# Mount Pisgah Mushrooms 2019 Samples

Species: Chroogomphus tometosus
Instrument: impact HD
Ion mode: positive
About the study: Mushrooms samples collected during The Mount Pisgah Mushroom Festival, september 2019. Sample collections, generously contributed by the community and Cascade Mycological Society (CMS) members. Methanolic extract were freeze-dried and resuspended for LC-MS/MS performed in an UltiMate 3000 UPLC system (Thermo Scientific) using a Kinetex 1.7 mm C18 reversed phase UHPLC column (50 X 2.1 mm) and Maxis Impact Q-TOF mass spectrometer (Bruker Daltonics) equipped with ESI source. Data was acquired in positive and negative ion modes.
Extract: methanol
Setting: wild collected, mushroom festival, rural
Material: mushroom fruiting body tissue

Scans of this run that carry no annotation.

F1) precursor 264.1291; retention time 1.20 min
# mass  Relative
69.0361  11.0
71.0144  21.2
84.0123  12.1
86.0282  14.3
98.9453  26.1
104.0411  42.6
122.0442  16.7
125.0685  14.8
125.9997  11.1
130.0221  14.1
136.0375  38.6
141.0056  13.6
150.0112  11.1
150.0515  100.0
156.0136  14.5
187.0336  21.9
191.0016  14.9
209.0147  15.4

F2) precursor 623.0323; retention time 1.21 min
# mass  Relative
289.9295  5.8
331.9432  10.3
333.9392  4.8
351.9498  6.9
393.9641  17.6
413.9671  11.6
415.9656  15.5
455.9830  17.2
475.9889  16.1
477.9856  34.6
540.0038  89.5
541.0071  10.4
558.0146  32.1
623.0328  100.0

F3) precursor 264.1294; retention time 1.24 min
# mass  Relative
71.0154  31.1
86.0282  26.2
98.9457  24.4
104.0408  38.6
113.9971  12.3
117.0297  15.9
122.0452  10.5
130.0250  19.2
132.0386  11.5
136.0365  36.1
138.0075  10.6
150.0520  100.0
156.0129  13.4
172.0271  13.8
178.0277  12.2
187.0328  41.3
191.0002  13.1
209.0163  21.8

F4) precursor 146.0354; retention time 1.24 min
# mass  Relative
77.0052  6.0
78.0120  1.3
84.0119  5.6
84.9296  1.5
86.0301  1.3
91.0229  14.8
92.0265  1.8
95.0176  3.0
104.0183  5.5
105.0150  4.9
112.9988  1.1
117.0291  9.1
118.0369  15.5
128.0228  5.9
129.0207  1.7
143.0491  1.2
144.0237  1.4
146.0357  100.0

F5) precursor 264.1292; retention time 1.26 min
# mass  Relative
71.0146  18.5
84.0117  8.9
86.0273  9.7
86.0646  7.4
98.9445  12.1
104.0405  38.5
110.9914  6.9
114.0264  11.2
117.0291  9.7
122.0445  12.1
130.0247  8.5
132.0007  9.0
136.0364  24.8
141.0039  10.6
150.0515  100.0
187.0331  26.3
209.0123  11.2
232.0051  8.9

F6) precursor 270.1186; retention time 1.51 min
# mass  Relative
82.0322  7.6
92.0181  4.8
110.0310  33.0
127.0326  5.3
130.0242  6.9
136.0359  100.0
137.0318  9.7
138.0295  49.5
139.0121  12.6
145.0391  4.8
156.0415  63.4
157.0448  4.1
170.0224  7.6
178.1010  5.4
189.0678  5.7
199.0570  4.1
209.0131  4.1
224.1100  4.3

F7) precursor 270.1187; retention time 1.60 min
# mass  Relative
82.0321  6.1
92.0190  4.4
105.0404  5.5
110.0306  49.1
128.0428  7.6
136.0358  83.5
137.0362  10.1
138.0293  61.4
139.0123  15.2
139.0340  6.1
143.0588  5.0
156.0418  100.0
160.0882  6.6
188.0863  9.1
191.0033  4.9
206.0970  4.7
216.0834  5.9
224.1099  9.5

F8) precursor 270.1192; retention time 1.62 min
# mass  Relative
81.0379  4.4
82.0340  5.4
110.0312  46.0
111.0162  8.0
111.0353  5.3
127.0360  9.9
128.0444  6.8
136.0358  69.3
138.0293  57.0
139.0117  11.5
156.0420  100.0
157.0465  5.0
161.0743  4.3
188.0851  8.4
206.0971  6.6
216.0858  6.1
224.1119  5.2
270.1228  5.2

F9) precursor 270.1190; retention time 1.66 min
# mass  Relative
82.0329  5.6
92.0195  7.4
98.9460  7.5
110.0314  63.2
111.0157  11.3
127.0363  4.9
128.0430  5.2
136.0363  78.6
137.0357  5.0
138.0296  87.2
139.0153  15.7
147.0549  6.9
156.0423  100.0
161.0736  5.7
188.0866  9.2
189.0702  5.3
206.0988  6.4
224.1100  6.7

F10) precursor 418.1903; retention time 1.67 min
# mass  Relative
136.9975  47.3
138.0010  5.5
140.0427  10.3
177.0197  6.6
186.0264  7.7
194.0612  100.0
195.0647  8.9
208.0797  8.6
239.0273  6.0
251.0317  4.5
265.0929  3.4
265.1377  9.6
267.0212  4.4
267.0587  3.7
282.1669  15.9
283.1684  3.8
304.1518  4.9
418.1902  29.4

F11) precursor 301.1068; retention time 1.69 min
# mass  Relative
107.0207  13.5
109.0349  2.5
121.0011  17.3
131.0227  42.8
149.0727  3.7
159.0212  6.7
171.0347  5.6
177.0301  3.3
207.0619  5.3
208.0597  2.7
210.0501  5.4
225.0726  7.7
234.0513  2.5
235.0583  6.0
253.0702  2.6
281.0661  7.3
283.0955  10.9
301.1062  100.0

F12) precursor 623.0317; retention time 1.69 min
# mass  Relative
125.9648  3.8
331.9430  8.5
351.9494  5.3
393.9633  14.4
395.9591  4.0
413.9700  12.2
415.9657  11.7
455.9816  15.0
457.9777  4.8
475.9880  13.3
477.9853  30.9
540.0035  83.3
541.0039  8.4
558.0136  23.9
623.0312  100.0

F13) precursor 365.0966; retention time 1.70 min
# mass  Relative
105.0041  70.6
130.0233  7.6
132.9319  6.4
172.0358  10.0
175.0362  12.2
179.0468  9.5
182.0239  27.2
188.0500  10.4
189.0359  12.8
200.0366  30.6
203.0336  52.0
205.0506  26.4
206.0612  13.4
213.0534  14.2
224.9834  8.5
252.0682  7.1
320.1439  9.5
365.0963  100.0

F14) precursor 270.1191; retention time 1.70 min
# mass  Relative
82.0325  6.8
83.0163  4.4
110.0314  71.2
111.0155  6.2
119.0573  6.2
128.0419  7.7
136.0363  52.1
138.0297  67.4
139.0145  9.5
139.0325  6.2
156.0417  100.0
157.0450  12.6
161.0733  7.3
178.0992  4.6
188.0871  11.9
206.1026  7.5
217.0676  6.0
270.1213  4.5

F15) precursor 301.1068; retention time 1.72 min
# mass  Relative
102.0260  3.1
107.0209  10.5
116.0401  3.6
121.0011  15.9
131.0231  37.5
147.0194  3.9
159.0212  7.8
171.0327  4.2
177.0338  3.5
179.0653  3.4
197.0751  5.9
207.0626  8.7
225.0734  9.9
226.0744  3.7
235.0603  9.4
281.0665  6.2
283.0926  7.9
301.1063  100.0

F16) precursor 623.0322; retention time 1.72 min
# mass  Relative
269.9233  4.0
289.9299  5.1
331.9423  10.7
351.9483  5.6
373.9563  4.0
393.9636  17.6
413.9676  6.9
415.9669  9.7
455.9819  13.0
475.9900  18.0
477.9856  31.6
478.9854  4.6
540.0038  76.2
541.0055  8.8
558.0151  23.0
623.0313  100.0

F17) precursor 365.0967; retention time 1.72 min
# mass  Relative
77.0053  7.5
105.0044  69.3
122.0342  7.5
154.0246  8.0
160.0544  9.5
161.0358  6.3
179.0484  6.5
182.0222  29.7
188.0486  7.5
189.0330  10.4
191.0039  8.1
200.0338  19.7
203.0325  42.1
205.0473  31.2
206.0616  10.8
209.0142  6.6
245.0569  6.9
365.0966  100.0

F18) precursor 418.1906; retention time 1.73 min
# mass  Relative
86.0661  2.1
112.0814  2.2
130.0239  2.3
136.9977  49.2
140.0426  9.3
177.0186  5.5
186.0258  2.7
194.0607  100.0
195.0644  11.8
208.0780  11.5
239.0251  2.3
256.1044  2.9
265.0861  2.7
265.1384  8.1
267.0654  3.4
282.1670  14.7
373.0920  2.4
418.1906  31.0

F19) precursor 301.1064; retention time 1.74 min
# mass  Relative
84.0114  4.2
107.0200  14.7
121.0015  20.6
131.0223  36.7
132.0271  3.5
159.0213  10.4
171.0349  12.8
179.0636  3.7
182.0510  3.4
207.0617  10.2
210.0463  3.7
218.0521  3.6
225.0721  13.0
235.0590  10.8
236.0636  3.5
281.0653  5.3
283.0942  8.6
301.1062  100.0

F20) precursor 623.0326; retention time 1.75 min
# mass  Relative
269.9211  5.0
331.9432  8.3
351.9502  8.6
393.9630  15.1
413.9693  8.7
415.9669  10.8
455.9816  15.3
475.9873  17.1
477.9845  31.4
478.9801  4.0
540.0029  85.4
541.0051  7.7
558.0146  25.5
623.0323  100.0

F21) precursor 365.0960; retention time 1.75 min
# mass  Relative
77.0043  5.8
105.0046  76.2
106.0080  5.8
132.9334  4.9
145.0392  4.9
161.0377  9.2
175.0366  7.4
182.0238  17.8
200.0345  21.0
203.0328  32.2
205.0265  16.0
205.0497  37.0
206.0609  5.8
213.0535  8.6
224.9873  5.5
252.0726  5.8
285.1003  5.8
365.0963  100.0

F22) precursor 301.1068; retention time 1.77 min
# mass  Relative
107.0204  12.8
121.0008  23.3
131.0229  41.5
132.0270  4.2
159.0205  10.9
171.0347  7.8
179.0637  7.1
197.0758  6.0
207.0616  10.6
208.0665  4.0
217.0479  4.6
225.0734  17.5
235.0574  8.2
236.0650  5.3
253.0724  7.3
281.0685  5.4
283.0967  9.0
301.1067  100.0

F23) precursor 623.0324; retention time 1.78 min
# mass  Relative
289.9313  6.7
331.9415  7.7
351.9484  8.1
393.9634  15.1
413.9700  11.9
415.9654  8.9
455.9814  15.8
457.9778  4.9
475.9887  16.2
477.9857  30.6
540.0034  83.6
541.0043  9.5
558.0151  32.4
623.0314  100.0

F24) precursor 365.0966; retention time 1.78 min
# mass  Relative
88.0085  5.9
105.0044  78.9
130.0226  6.9
154.0254  10.5
175.0365  8.4
182.0245  29.8
188.0514  14.0
189.0335  9.1
200.0346  18.2
203.0330  34.1
205.0490  34.8
206.0618  6.4
206.9745  9.3
213.0544  10.5
217.0266  6.2
245.0574  8.7
285.0981  6.5
365.0963  100.0

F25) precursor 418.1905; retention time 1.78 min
# mass  Relative
112.0825  1.7
136.9982  43.7
138.0019  3.4
140.0444  5.1
163.0184  2.0
186.0253  4.6
194.0605  100.0
195.0634  10.8
208.0773  10.4
211.0890  2.3
217.0214  2.4
235.0335  2.0
251.0284  2.6
265.0907  3.5
265.1413  9.6
282.1678  16.1
283.1710  3.4
418.1903  29.7

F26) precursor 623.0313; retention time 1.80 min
# mass  Relative
289.9302  6.2
329.9493  3.9
331.9431  7.0
351.9477  4.5
353.9474  6.3
393.9636  17.7
413.9709  11.0
415.9664  8.8
455.9821  14.3
457.9777  5.8
475.9883  15.7
477.9843  29.4
540.0034  80.2
541.0045  9.3
558.0144  27.1
623.0319  100.0

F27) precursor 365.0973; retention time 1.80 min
# mass  Relative
105.0043  95.7
161.0378  7.5
175.0347  7.3
182.0227  37.2
188.0510  9.0
189.0398  6.8
191.0508  6.6
200.0369  27.3
203.0337  37.0
205.0284  17.2
205.0488  43.7
206.0596  13.6
213.0525  10.4
224.9864  9.4
245.0657  7.2
283.0958  7.9
320.1370  6.5
365.0947  100.0

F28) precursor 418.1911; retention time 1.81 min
# mass  Relative
129.1117  1.7
136.9981  48.1
138.0014  2.4
140.0444  3.4
193.0780  1.9
194.0612  100.0
195.0642  17.1
208.0786  10.7
217.0192  3.3
239.0259  2.0
256.0974  2.1
265.0908  3.1
265.1398  7.2
282.1683  19.7
283.1728  4.0
400.1802  1.9
401.1568  1.7
418.1897  31.1

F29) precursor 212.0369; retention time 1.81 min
# mass  Relative
92.0209  2.8
94.9840  4.9
96.0139  3.3
96.9991  12.3
98.9460  2.7
106.9837  5.1
110.0323  5.9
111.0143  5.5
120.0161  12.7
124.0116  2.7
124.9953  15.8
138.0290  18.7
141.0171  4.6
148.0134  8.7
148.9926  3.2
151.0010  2.7
166.0274  100.0
167.0289  7.0

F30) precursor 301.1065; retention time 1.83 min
# mass  Relative
107.0197  22.6
121.0011  47.8
131.0227  100.0
132.0287  9.5
159.0209  40.0
177.0320  9.9
179.0628  15.9
182.0537  6.7
189.0498  6.0
197.0737  8.9
207.0602  22.9
210.0491  14.9
225.0728  37.8
226.0752  7.9
235.0574  31.8
253.0707  11.3
281.0669  15.9
301.1048  51.0

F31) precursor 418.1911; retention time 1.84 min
# mass  Relative
112.0831  1.9
136.9978  46.9
137.9998  2.7
140.0420  2.4
175.0371  1.7
194.0613  100.0
195.0643  12.3
208.0782  11.9
211.0857  2.0
217.0203  3.6
235.0328  1.7
251.0260  2.1
256.0981  3.2
265.0878  4.3
265.1390  10.3
282.1676  15.1
283.1718  2.5
418.1913  27.9

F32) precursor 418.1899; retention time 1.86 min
# mass  Relative
72.0497  1.7
129.1115  1.8
136.9976  50.3
138.0013  2.2
177.0198  1.9
193.0740  1.5
194.0610  100.0
195.0663  11.9
208.0784  12.2
211.0885  2.3
217.0228  1.6
256.0996  1.8
265.0905  2.4
265.1396  6.9
266.1423  2.0
282.1660  21.1
283.1752  3.3
418.1901  23.4

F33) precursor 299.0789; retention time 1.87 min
# mass  Relative
107.0204  27.8
121.0008  53.5
131.0226  100.0
132.0269  17.4
159.0207  30.2
170.9874  7.1
177.0345  10.2
189.0500  7.3
197.0752  11.5
207.0611  17.1
210.0477  8.9
219.0614  7.3
225.0736  37.4
226.0776  8.5
235.0591  25.0
236.0614  6.8
253.0705  10.6
281.0671  24.7

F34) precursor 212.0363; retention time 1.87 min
# mass  Relative
84.9277  3.1
92.0196  2.9
96.0141  5.8
96.9961  6.3
98.9462  2.6
106.9832  5.5
110.0314  6.8
120.0162  12.3
124.9978  10.3
138.0294  33.7
139.0152  4.5
141.0175  2.7
148.0134  9.2
149.0149  2.7
151.0058  3.9
166.0266  100.0
167.0323  3.4
172.9914  3.0

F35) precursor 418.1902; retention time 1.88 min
# mass  Relative
112.0843  1.6
136.9975  53.8
138.0013  2.0
163.0155  1.5
186.0271  1.2
194.0610  100.0
195.0640  10.1
208.0783  11.4
209.0786  1.3
211.0857  1.7
256.0975  1.4
265.0925  2.5
265.1403  7.2
266.1432  2.3
282.1675  17.6
283.1699  2.5
401.1644  1.9
418.1883  29.2

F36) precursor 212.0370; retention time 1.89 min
# mass  Relative
92.0184  4.9
96.0120  5.4
96.9970  15.6
98.9462  12.5
106.9827  11.4
111.0157  11.5
120.0171  14.9
121.0092  3.5
124.9956  17.2
138.0302  29.6
139.0145  6.7
141.0150  4.1
148.0147  19.8
149.0006  5.2
166.0263  100.0
167.0273  8.5
168.0469  3.7
209.0187  3.6

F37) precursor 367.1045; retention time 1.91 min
# mass  Relative
88.0066  5.9
105.0046  100.0
106.0089  8.3
120.0543  5.9
155.0575  5.4
161.0363  4.9
172.0362  5.8
175.0349  7.0
182.0252  21.2
200.0355  35.2
203.0332  19.3
205.0293  5.8
205.0486  9.4
213.0542  8.8
234.0586  5.0
245.0610  7.3
337.1926  5.4
365.0963  36.7

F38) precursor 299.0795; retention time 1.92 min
# mass  Relative
95.0556  7.7
98.9460  21.1
107.0212  18.1
121.0013  55.6
130.9755  8.9
131.0227  100.0
132.0267  11.3
159.0194  16.8
165.0472  8.2
177.0319  12.0
179.0697  8.2
191.0009  9.6
207.0600  17.6
225.0713  49.9
226.0795  8.4
235.0583  15.3
253.0709  16.2
281.0688  28.0

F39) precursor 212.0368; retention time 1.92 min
# mass  Relative
72.9964  6.5
92.0214  7.0
96.0156  6.7
96.9992  7.7
106.9823  7.0
111.0127  8.1
120.0157  12.7
124.9964  28.4
137.0001  8.0
138.0300  23.0
138.1045  5.4
139.0117  11.7
148.0135  9.2
154.0496  6.1
166.0282  100.0
167.0313  10.9

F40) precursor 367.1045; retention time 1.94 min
# mass  Relative
77.0050  7.1
95.0201  4.2
105.0043  100.0
106.0083  7.2
122.0311  4.4
154.0241  7.1
161.0363  4.1
172.0395  8.1
182.0234  31.4
189.0333  8.4
199.0472  5.1
200.0350  26.7
203.0310  11.1
206.0608  5.9
213.0560  5.2
245.0595  9.4
246.0438  4.8
365.0956  31.7

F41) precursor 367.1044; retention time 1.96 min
# mass  Relative
77.0048  6.4
95.0159  4.2
105.0043  100.0
106.0057  10.1
154.0252  6.6
155.0560  7.4
161.0371  5.3
172.0361  6.4
179.0483  4.9
182.0229  20.8
183.0259  4.5
188.0536  4.3
189.0350  6.0
200.0351  29.9
203.0330  7.8
213.0540  4.0
245.0616  10.0
365.0956  24.8

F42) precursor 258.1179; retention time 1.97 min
# mass  Relative
86.0623  19.3
98.9459  10.7
104.0774  23.7
108.0126  9.0
109.0006  9.6
124.0125  37.6
124.9727  30.5
125.0186  15.5
138.1002  28.4
154.0286  14.1
166.0374  14.7
166.0998  100.0
172.0250  9.2
184.0524  31.4
194.0963  35.8
212.1088  45.0
240.1086  12.0
258.1201  45.2

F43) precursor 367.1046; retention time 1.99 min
# mass  Relative
77.0062  4.5
95.0196  2.9
98.9453  3.1
105.0043  100.0
106.0075  7.2
133.0393  2.9
134.0166  3.4
136.0143  3.7
154.0268  3.9
161.0364  5.1
172.0388  4.0
179.0483  3.3
182.0232  26.1
200.0356  27.0
203.0331  10.1
213.0559  4.5
245.0591  5.3
365.0956  22.7

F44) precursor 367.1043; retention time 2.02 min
# mass  Relative
84.0123  2.9
95.0182  2.4
105.0042  100.0
106.0085  9.0
154.0242  2.1
155.0575  4.6
161.0375  4.5
172.0362  3.2
182.0232  19.2
188.0526  3.8
189.0330  2.2
199.0522  4.4
200.0361  16.1
203.0331  3.4
206.0605  4.3
245.0607  7.0
252.0678  2.8
365.0960  14.9

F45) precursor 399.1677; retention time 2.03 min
# mass  Relative
84.0110  13.6
130.0230  73.2
148.0506  13.5
176.0474  11.4
192.0448  13.1
194.0608  18.4
204.0464  24.2
222.0581  100.0
239.0905  18.4
250.0546  29.2
254.1059  11.5
267.0807  13.9
268.0663  15.1
285.0953  14.6
286.0966  13.2
300.1078  14.7
318.1197  11.9
399.1669  28.5

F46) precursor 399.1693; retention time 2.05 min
# mass  Relative
84.0124  16.7
130.0233  78.7
147.0566  14.5
156.0414  20.1
191.0034  15.1
194.0620  25.1
204.0451  27.9
206.0579  10.0
222.0580  100.0
223.0558  17.8
250.0563  28.9
268.0667  26.0
272.1122  10.8
285.0913  23.9
300.1115  14.6
318.1262  12.9
328.1072  12.5
399.1666  23.9

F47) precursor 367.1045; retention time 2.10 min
# mass  Relative
77.0053  3.8
84.0130  3.7
88.0082  3.4
105.0043  100.0
106.0076  5.6
114.0263  2.7
122.0325  3.1
134.0209  3.2
154.0265  4.2
155.0577  3.7
161.0374  3.8
172.0378  4.8
182.0229  17.8
199.0490  3.5
200.0352  18.6
203.0345  3.4
245.0596  5.2
365.0964  7.5

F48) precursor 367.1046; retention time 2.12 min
# mass  Relative
77.0055  6.0
84.0128  4.5
88.0083  5.2
105.0042  100.0
106.0076  5.9
122.0318  2.6
134.0196  2.6
154.0257  5.0
155.0580  2.3
161.0369  2.4
172.0391  4.8
182.0237  25.2
188.0486  2.5
199.0509  4.5
200.0355  19.4
203.0341  2.6
245.0602  4.1
365.0945  5.5

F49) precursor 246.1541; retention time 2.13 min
# mass  Relative
84.0123  7.5
84.9965  100.0
85.0331  7.0
86.0648  10.9
91.0245  8.3
99.0130  26.2
105.0064  14.1
109.9880  6.2
112.9900  5.3
123.9806  5.3
128.9595  5.5
141.9935  5.3
144.0771  14.3
172.0264  10.7
187.0768  9.9
207.0463  6.1
230.0145  5.3
246.1538  11.7

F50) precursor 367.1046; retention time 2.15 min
# mass  Relative
77.0054  3.9
84.0129  4.4
88.0075  3.5
95.0192  2.9
105.0045  100.0
106.0078  7.5
122.0325  2.7
134.0189  4.4
154.0256  3.6
155.0590  2.6
172.0390  4.2
182.0237  24.2
188.0501  2.5
189.0337  2.4
199.0506  4.6
200.0360  25.3
245.0603  5.6
365.0980  4.2

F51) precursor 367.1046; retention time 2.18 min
# mass  Relative
77.0060  3.7
84.0125  4.5
88.0083  2.8
105.0043  100.0
106.0088  7.9
122.0339  4.3
130.0236  2.5
134.0188  2.8
154.0267  4.7
172.0381  4.2
179.0484  2.3
182.0236  25.0
183.0261  2.3
188.0484  2.4
199.0519  2.4
200.0352  23.9
245.0591  6.0
365.0977  3.7

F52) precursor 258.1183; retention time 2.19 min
# mass  Relative
86.0645  14.9
93.0402  7.6
97.0211  12.8
104.0773  17.4
124.0123  27.3
124.9734  20.5
125.0203  24.6
138.0295  8.6
138.1029  17.1
143.0326  7.1
149.0707  8.2
166.0998  100.0
167.1060  7.9
194.0974  36.1
212.1094  79.2
213.1139  7.4
240.1050  15.5
258.1177  64.6

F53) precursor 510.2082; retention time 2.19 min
# mass  Relative
99.0259  18.6
127.0227  9.8
130.0239  35.6
131.0558  13.2
145.0362  100.0
146.0397  10.0
153.0414  8.0
177.0117  41.9
177.9965  10.8
181.0396  6.9
195.0220  15.0
199.0512  42.1
256.0774  18.8
274.0891  21.1
278.1310  8.5
288.0528  6.6
306.0633  12.7
381.1618  10.3

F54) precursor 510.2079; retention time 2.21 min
# mass  Relative
99.0248  17.6
127.0229  7.6
130.0235  39.7
131.0552  11.2
145.0356  100.0
146.0395  8.2
153.0409  10.4
177.0107  36.5
177.9961  12.7
181.0386  10.3
195.0227  14.4
199.0507  34.1
211.0530  7.3
256.0775  14.5
274.0896  12.6
278.1277  10.2
288.0512  9.3
306.0618  10.3

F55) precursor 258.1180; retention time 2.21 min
# mass  Relative
80.9996  8.3
86.0644  24.8
97.0226  9.1
104.0787  11.2
110.0318  9.4
124.0116  16.1
124.9722  20.5
125.0210  19.2
138.0299  12.0
138.0996  10.6
166.1001  100.0
167.1019  9.5
184.0503  7.8
194.0975  35.3
212.1096  80.2
213.1127  9.5
240.1057  12.5
258.1180  58.9

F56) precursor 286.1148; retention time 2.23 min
# mass  Relative
84.0121  7.8
93.0389  19.7
95.0204  4.3
95.0549  38.3
99.0144  8.9
111.0518  100.0
123.0529  11.8
127.0496  4.0
130.0230  16.0
136.0517  9.9
148.0344  5.2
175.0547  4.3
178.0296  4.1
182.0608  4.1
191.0022  7.0
192.0447  4.9
214.0789  11.5
220.0448  6.2

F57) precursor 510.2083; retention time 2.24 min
# mass  Relative
99.0250  12.5
127.0234  8.5
130.0233  33.4
131.0552  9.2
145.0361  100.0
146.0396  6.7
153.0422  9.0
177.0120  31.7
177.9973  8.3
181.0403  9.8
195.0246  13.0
199.0519  28.5
231.0269  5.6
256.0778  11.0
263.1445  8.0
274.0887  18.3
278.1268  7.6
306.0639  5.8

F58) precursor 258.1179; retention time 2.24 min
# mass  Relative
81.0007  12.7
86.0650  16.9
97.0222  12.8
104.0760  10.6
108.9993  9.1
110.0325  10.2
124.0134  15.9
124.9724  11.6
125.0187  17.6
138.0299  17.7
138.1026  17.5
166.0999  100.0
167.1036  9.3
194.0979  43.1
212.1084  83.4
213.1121  8.9
240.1049  17.6
258.1187  49.1

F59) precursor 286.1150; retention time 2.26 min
# mass  Relative
84.0132  9.7
91.0230  5.9
93.0395  18.5
95.0552  31.7
99.0135  4.2
102.0251  5.0
109.0739  3.7
111.0522  100.0
112.0569  4.4
123.0534  12.9
130.0227  14.6
136.0487  4.0
139.9781  3.5
141.0650  5.0
148.0368  8.3
178.0265  4.8
214.0789  7.4
220.0433  3.8

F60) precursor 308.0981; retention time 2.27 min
# mass  Relative
98.9457  11.9
102.0264  10.3
105.0385  6.0
111.0501  7.2
119.0550  6.9
122.0438  6.0
124.0110  8.5
127.0088  8.0
143.0617  7.2
145.0417  9.6
147.0186  6.1
157.9884  6.3
163.0527  7.4
179.0452  50.0
180.0501  9.7
204.0025  6.9
278.0577  6.5
308.0979  100.0
